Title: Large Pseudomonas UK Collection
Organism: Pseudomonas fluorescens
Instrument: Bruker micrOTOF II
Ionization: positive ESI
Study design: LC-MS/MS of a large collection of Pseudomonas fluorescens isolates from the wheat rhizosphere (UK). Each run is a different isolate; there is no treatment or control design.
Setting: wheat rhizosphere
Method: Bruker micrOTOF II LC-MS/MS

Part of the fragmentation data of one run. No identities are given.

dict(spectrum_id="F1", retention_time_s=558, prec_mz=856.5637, moz=[283.2297, 311.2578, 630.3387, 742.4756, 853.1541, 853.5010, 854.5811], intensity=[16, 12, 16, 25, 24, 26, 100])

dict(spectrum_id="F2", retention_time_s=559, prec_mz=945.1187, moz=[857.0150, 941.8923, 943.5688], intensity=[77, 83, 100])

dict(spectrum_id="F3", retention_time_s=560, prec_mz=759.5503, moz=[405.1503, 423.1528, 535.2751, 536.2783, 647.3959, 648.3998, 649.4071, 757.3772], intensity=[10, 19, 75, 30, 100, 42, 11, 17])

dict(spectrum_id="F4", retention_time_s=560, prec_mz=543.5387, moz=[264.2347, 266.2519, 276.2337, 277.2373, 278.2506, 279.2559, 541.3099, 541.4946, 541.8030], intensity=[3, 4, 30, 7, 100, 20, 5, 2, 3])

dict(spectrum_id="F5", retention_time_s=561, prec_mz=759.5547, moz=[423.1915, 535.3167, 536.3192, 647.4493, 648.4523, 649.4514, 757.4297], intensity=[12, 57, 17, 100, 34, 13, 19])

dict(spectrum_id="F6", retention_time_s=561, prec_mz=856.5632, moz=[283.2478, 311.2827, 742.5164, 852.5699, 852.9040, 853.2056, 853.5596, 854.6436], intensity=[23, 28, 37, 26, 25, 32, 43, 100])

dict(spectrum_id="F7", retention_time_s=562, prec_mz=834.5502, moz=[832.8770], intensity=[100])

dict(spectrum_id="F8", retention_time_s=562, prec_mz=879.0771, moz=[311.2812, 876.8924, 877.2194], intensity=[75, 100, 69])

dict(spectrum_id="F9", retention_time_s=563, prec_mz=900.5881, moz=[896.5992, 897.6072, 897.9402], intensity=[92, 100, 92])

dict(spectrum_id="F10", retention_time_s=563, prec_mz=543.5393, moz=[264.2544, 266.2731, 276.2555, 277.2602, 278.2734, 279.2766, 280.2777, 541.3661, 541.5351], intensity=[3, 4, 23, 8, 100, 15, 4, 3, 5])

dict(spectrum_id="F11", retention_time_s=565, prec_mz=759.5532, moz=[423.2036, 535.3417, 536.3416, 647.4739, 648.4777, 757.4525], intensity=[14, 64, 22, 100, 43, 29])

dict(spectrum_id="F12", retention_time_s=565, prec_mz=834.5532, moz=[832.9077], intensity=[100])
